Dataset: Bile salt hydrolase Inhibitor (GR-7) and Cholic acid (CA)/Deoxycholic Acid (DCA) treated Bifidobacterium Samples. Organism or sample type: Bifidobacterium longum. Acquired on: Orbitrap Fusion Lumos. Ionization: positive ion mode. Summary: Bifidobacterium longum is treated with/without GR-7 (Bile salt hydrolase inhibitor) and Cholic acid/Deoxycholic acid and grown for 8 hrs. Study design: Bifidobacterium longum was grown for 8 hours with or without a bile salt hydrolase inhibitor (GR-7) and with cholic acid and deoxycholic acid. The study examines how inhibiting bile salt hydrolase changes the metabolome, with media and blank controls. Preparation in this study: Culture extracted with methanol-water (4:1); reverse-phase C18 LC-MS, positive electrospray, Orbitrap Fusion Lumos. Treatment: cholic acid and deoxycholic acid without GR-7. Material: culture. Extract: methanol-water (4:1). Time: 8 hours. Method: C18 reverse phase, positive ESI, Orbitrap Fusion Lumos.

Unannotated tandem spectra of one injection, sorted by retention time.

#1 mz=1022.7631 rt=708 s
105.106	5
156.108	7
184.980	7
198.036	6
520.508	100
762.734	14

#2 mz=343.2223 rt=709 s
104.876	4
170.090	5
219.016	5
223.891	5
343.222	100

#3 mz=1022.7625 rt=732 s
256.733	6
264.735	7
520.509	100
603.669	7
670.631	8
672.969	7
683.446	7
739.615	8
762.732	16
937.266	8

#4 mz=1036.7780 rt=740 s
146.122	4
204.841	4
266.271	4
279.276	4
281.989	4
318.816	4
534.524	100
620.517	4
680.649	5
776.749	13

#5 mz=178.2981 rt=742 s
124.151	85
137.121	100
153.098	88
155.054	100

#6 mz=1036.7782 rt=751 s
378.074	3
381.134	4
381.806	3
406.691	4
451.930	4
534.525	100
609.751	3
719.035	4
776.749	12
875.080	4

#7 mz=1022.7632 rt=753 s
153.898	4
156.869	3
171.060	3
199.846	4
259.790	4
347.793	4
520.508	100
602.756	4
726.775	4
762.736	10

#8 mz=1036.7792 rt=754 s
124.125	2
186.995	3
213.938	3
244.001	3
251.828	3
534.525	100
535.237	3
552.537	5
776.748	12
835.275	4

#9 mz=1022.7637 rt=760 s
160.895	4
267.263	4
302.911	4
320.125	4
349.411	5
417.462	4
520.509	100
635.043	4
727.512	4
762.737	11

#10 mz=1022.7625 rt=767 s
121.979	3
130.873	3
211.163	3
364.936	3
469.481	4
520.508	100
547.163	4
590.235	4
656.711	4
762.734	11

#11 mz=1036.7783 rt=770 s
359.785	2
534.525	100
552.536	4
582.599	2
626.281	2
706.520	2
776.750	12

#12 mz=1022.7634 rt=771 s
124.039	2
163.808	3
182.807	3
274.707	3
298.710	3
403.208	4
516.986	3
520.510	100
729.112	4
762.735	10

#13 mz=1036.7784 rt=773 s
516.514	3
534.525	100
552.535	4
776.750	13

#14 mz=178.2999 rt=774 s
51.012	34
65.057	37
65.092	36
134.097	100
141.118	38
149.120	57
165.034	38

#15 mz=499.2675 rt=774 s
72.072	6
142.938	6
204.842	6
284.087	6
346.805	5
460.843	5
499.267	100

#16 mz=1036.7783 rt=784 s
516.515	2
534.525	100
552.535	4
596.024	2
776.749	13

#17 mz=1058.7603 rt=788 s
117.130	3
284.809	5
416.768	5
434.957	5
525.788	5
555.376	6
640.609	5
798.729	67
816.739	11
1058.759	100

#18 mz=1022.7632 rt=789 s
280.040	3
409.381	3
502.500	3
520.510	100
520.555	4
534.526	5
538.522	4
630.277	3
648.008	3
762.735	10

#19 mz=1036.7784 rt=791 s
516.512	2
534.525	100
552.536	4
776.750	11

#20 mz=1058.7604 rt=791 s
283.019	5
447.878	4
479.561	4
505.614	4
556.508	6
636.472	9
798.729	56
816.739	16
946.526	4
1058.759	100

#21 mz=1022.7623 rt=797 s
477.310	2
502.500	4
520.510	100
520.556	3
534.525	3
538.520	3
616.836	2
762.734	13
814.364	2
948.363	2

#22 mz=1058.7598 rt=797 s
283.019	5
541.464	2
556.504	2
636.475	3
692.641	2
798.646	3
798.732	65
816.741	12
896.713	5
1058.762	100

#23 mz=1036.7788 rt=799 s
534.525	100
552.536	3
776.750	14

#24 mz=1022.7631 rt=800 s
502.498	3
520.464	2
520.510	100
534.526	4
538.520	2
762.734	13

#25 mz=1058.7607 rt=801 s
255.019	2
283.018	3
534.526	4
558.706	2
636.474	4
798.730	63
816.740	14
896.711	6
1005.900	2
1058.759	100

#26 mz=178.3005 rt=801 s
107.023	14
134.096	100
149.120	44
155.053	18
156.048	16
163.135	17

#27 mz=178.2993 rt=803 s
54.080	13
55.067	14
89.911	17
126.922	17
134.096	100
149.120	70
155.053	31
166.939	15

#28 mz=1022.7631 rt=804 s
502.498	4
520.463	2
520.510	100
534.525	5
538.520	4
762.734	13

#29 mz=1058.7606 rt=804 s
283.020	2
402.800	2
534.525	2
556.507	3
636.473	3
798.732	67
816.743	15
896.709	7
942.513	2
1058.762	100

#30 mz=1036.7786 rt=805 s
516.515	2
534.525	100
552.536	3
776.750	15

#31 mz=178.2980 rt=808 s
51.082	8
84.984	7
101.881	8
121.088	8
134.096	100
149.120	55
155.053	13
163.136	11

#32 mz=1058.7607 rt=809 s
283.020	4
534.526	5
556.507	3
574.517	2
636.473	5
798.732	65
816.743	14
896.709	7
977.544	2
1058.762	100

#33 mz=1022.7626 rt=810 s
502.498	2
520.510	100
534.525	4
538.520	3
762.734	11

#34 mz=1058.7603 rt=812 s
283.020	3
378.279	1
534.526	3
556.506	3
636.472	3
696.733	2
798.733	63
816.744	14
896.711	3
1058.763	100

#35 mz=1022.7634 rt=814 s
502.497	2
520.510	100
534.525	5
538.521	3
762.734	14

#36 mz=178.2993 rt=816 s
59.062	7
61.042	6
67.078	7
98.869	8
121.088	14
134.096	100
149.120	44
163.135	17

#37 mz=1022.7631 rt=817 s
502.499	2
520.464	2
520.510	100
534.525	5
538.521	3
762.734	14

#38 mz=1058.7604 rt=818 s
283.019	4
516.515	2
534.527	5
556.504	2
636.478	3
797.958	2
798.732	61
816.743	12
896.709	9
1058.763	100

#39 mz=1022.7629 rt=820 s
502.500	2
520.510	100
534.525	4
538.520	3
762.734	13

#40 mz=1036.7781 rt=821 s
234.189	3
252.022	3
307.820	3
534.525	48
535.528	100
536.532	86
553.538	4
639.786	4
777.757	4
778.755	20

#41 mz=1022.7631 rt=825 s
520.510	100
534.525	3
538.521	4
762.734	15

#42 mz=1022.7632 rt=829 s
502.499	3
520.509	100
520.554	3
534.526	3
538.520	3
762.734	13

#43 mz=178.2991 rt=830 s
61.968	5
89.927	6
126.147	6
131.863	6
134.096	100
149.120	55
163.136	22

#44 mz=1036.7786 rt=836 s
516.514	3
534.525	100
552.536	4
776.750	14

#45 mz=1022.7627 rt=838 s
250.138	4
355.255	4
520.510	100
520.555	4
534.524	5
538.521	7
712.690	4
762.733	14
778.261	4
913.074	4

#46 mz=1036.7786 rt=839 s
517.519	2
534.525	65
535.529	100
553.539	4
776.749	3
777.753	20

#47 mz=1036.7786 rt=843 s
517.516	2
534.525	64
535.529	100
549.541	3
553.540	3
776.749	3
777.753	22

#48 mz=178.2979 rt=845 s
68.887	4
111.129	5
120.843	5
121.089	13
134.096	100
135.104	10
148.113	5
149.120	44
153.109	5
163.136	16

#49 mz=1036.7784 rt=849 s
280.284	5
298.708	5
534.524	55
535.484	7
535.528	100
536.531	77
552.012	5
604.913	6
777.750	6
778.757	14

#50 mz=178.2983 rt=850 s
60.924	4
91.054	4
93.938	4
121.089	10
130.876	5
131.091	4
134.096	100
135.104	11
149.120	40
163.136	19

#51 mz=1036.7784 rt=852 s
475.985	3
516.515	3
517.105	3
517.518	5
534.525	49
535.529	100
536.532	77
553.539	4
777.753	6
778.757	21

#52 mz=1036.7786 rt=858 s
516.514	3
534.525	100
552.536	4
776.750	15

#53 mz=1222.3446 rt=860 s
225.043	33
285.010	81
299.062	75
355.070	100
356.071	42
357.067	34
359.029	88
360.030	33
371.102	33
429.089	44

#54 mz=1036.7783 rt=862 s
275.149	2
394.157	2
508.350	2
517.516	4
534.525	55
535.529	100
536.532	97
553.541	3
777.755	5
778.757	25

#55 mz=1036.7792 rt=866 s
150.888	4
347.105	4
517.515	5
518.493	5
534.524	45
535.528	100
536.531	84
679.491	5
778.755	25
1016.826	5

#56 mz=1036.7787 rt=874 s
517.516	5
534.525	51
535.529	100
536.532	88
553.541	6
777.079	3
777.753	8
778.756	21
783.839	3
818.917	4

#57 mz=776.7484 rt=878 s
517.519	3
534.525	45
535.529	100

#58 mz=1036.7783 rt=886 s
230.065	3
534.525	52
535.528	100
536.532	91
536.579	4
769.987	3
777.753	5
778.757	19
956.563	3
1009.915	3

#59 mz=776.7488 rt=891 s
517.518	2
534.525	47
535.529	100

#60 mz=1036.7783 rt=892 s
328.845	3
517.519	4
534.525	45
535.528	100
536.531	84
601.851	3
602.965	3
777.759	3
778.755	23
933.567	3

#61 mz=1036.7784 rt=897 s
202.107	3
347.389	3
534.525	51
535.529	100
536.532	79
548.541	4
777.752	5
778.756	22
818.085	3
963.397	4

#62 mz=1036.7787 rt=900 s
516.514	3
534.525	100
552.536	3
776.749	14

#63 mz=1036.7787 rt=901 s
305.981	3
517.519	5
534.525	59
535.528	100
536.532	88
553.539	5
554.546	4
777.752	4
778.756	25
803.122	3

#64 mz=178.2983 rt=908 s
52.074	5
121.089	10
134.096	100
135.104	6
145.142	5
148.106	5
149.120	52
153.876	5
163.136	22

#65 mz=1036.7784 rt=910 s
282.929	3
356.360	3
439.123	4
534.524	53
535.484	5
535.527	100
536.530	69
576.474	4
777.755	6
778.753	17

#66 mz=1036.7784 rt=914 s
238.046	5
245.826	5
387.223	5
534.525	53
535.528	100
536.531	91
627.135	5
737.193	5
777.757	6
778.755	24

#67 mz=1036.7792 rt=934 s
517.518	3
534.525	62
535.529	100
552.535	2
553.539	4
776.751	3
777.754	19

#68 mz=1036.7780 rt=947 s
534.525	100
552.535	3
776.750	13

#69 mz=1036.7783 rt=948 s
108.003	5
140.855	7
158.978	7
168.840	8
459.967	10
534.524	60
535.527	100
536.531	95
778.760	20

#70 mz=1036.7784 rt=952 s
516.514	2
534.525	100
552.535	5
776.750	17

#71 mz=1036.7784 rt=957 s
175.810	4
253.096	4
379.391	4
391.175	5
524.069	5
534.524	43
535.528	100
536.531	74
777.744	8
778.753	10

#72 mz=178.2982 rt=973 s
107.073	5
121.089	8
134.096	100
135.104	7
149.120	52
163.136	20

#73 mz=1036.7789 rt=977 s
534.525	69
535.529	100
553.539	4
777.753	19

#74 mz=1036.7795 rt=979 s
122.113	4
136.914	5
198.255	5
225.071	5
517.518	7
534.524	69
535.528	100
536.531	98
778.755	19
844.903	6

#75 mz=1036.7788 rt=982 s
210.920	5
403.752	6
534.524	44
535.528	100
536.531	72
548.142	6
684.145	6
778.755	32
835.840	6
910.783	7

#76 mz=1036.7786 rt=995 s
534.525	100
552.536	3
776.750	15

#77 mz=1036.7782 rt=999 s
516.514	2
534.525	100
552.536	4
776.750	15

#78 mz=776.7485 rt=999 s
516.514	4
534.525	100
776.752	3

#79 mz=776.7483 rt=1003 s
516.515	4
534.525	100
548.543	2
766.429	2
776.749	2

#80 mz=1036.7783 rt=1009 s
516.514	4
534.525	100
552.536	2
776.749	12

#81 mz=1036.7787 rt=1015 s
266.285	2
516.516	4
534.525	100
552.536	3
776.750	10

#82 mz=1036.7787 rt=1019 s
516.514	4
534.525	100
552.536	5
776.749	14

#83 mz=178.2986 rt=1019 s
102.881	4
121.089	11
133.102	4
134.096	100
135.104	6
149.120	44
153.900	5
162.128	11
163.136	20

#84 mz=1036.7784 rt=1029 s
534.525	100
552.536	3
776.749	11

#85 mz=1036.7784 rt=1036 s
516.514	3
534.525	100
552.535	3
776.751	11

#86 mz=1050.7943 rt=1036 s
530.531	3
548.541	100
566.552	4
790.765	13

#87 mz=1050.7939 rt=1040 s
548.541	100
566.553	4
790.766	16

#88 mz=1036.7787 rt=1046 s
534.525	100
552.535	4
605.723	2
776.749	15
1010.327	2

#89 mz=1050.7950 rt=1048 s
548.541	100
566.552	3
790.765	14

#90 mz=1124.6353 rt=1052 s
120.081	11
217.133	12
342.182	13
455.265	19
472.292	10
583.325	31
781.461	49
827.433	10
926.500	100
1124.634	69

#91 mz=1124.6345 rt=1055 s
111.924	15
116.140	13
185.110	22
236.757	20
262.889	21
283.905	21
509.837	24
781.458	61
900.900	27
926.495	100

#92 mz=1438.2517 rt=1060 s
1365.450	100
1406.772	52
1428.792	52
1433.303	54
1433.627	77
1433.858	57
1435.328	64
1435.627	64
1436.327	59
1436.569	56

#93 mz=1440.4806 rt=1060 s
1356.349	33
1370.877	31
1408.703	31
1420.084	46
1435.645	35
1436.960	36
1437.214	34
1438.621	36
1438.964	57
1440.469	100

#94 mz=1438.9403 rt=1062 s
1370.564	66
1418.566	28
1419.126	74
1422.895	37
1431.587	30
1434.076	36
1435.828	29
1436.143	93
1437.341	100
1438.928	33

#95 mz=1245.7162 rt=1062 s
265.779	61
333.280	67
398.387	68
490.337	60
492.958	60
535.417	61
710.925	65
1172.342	70
1242.879	69
1243.208	100

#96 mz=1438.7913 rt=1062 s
264.160	45
696.355	48
863.101	49
975.606	53
1194.677	47
1288.894	100
1326.203	58
1398.766	45
1427.469	71
1437.107	72

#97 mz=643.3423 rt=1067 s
110.071	11
112.087	7
235.118	10
249.146	6
277.140	6
398.131	6
412.745	6
546.288	8
638.732	6
643.342	100
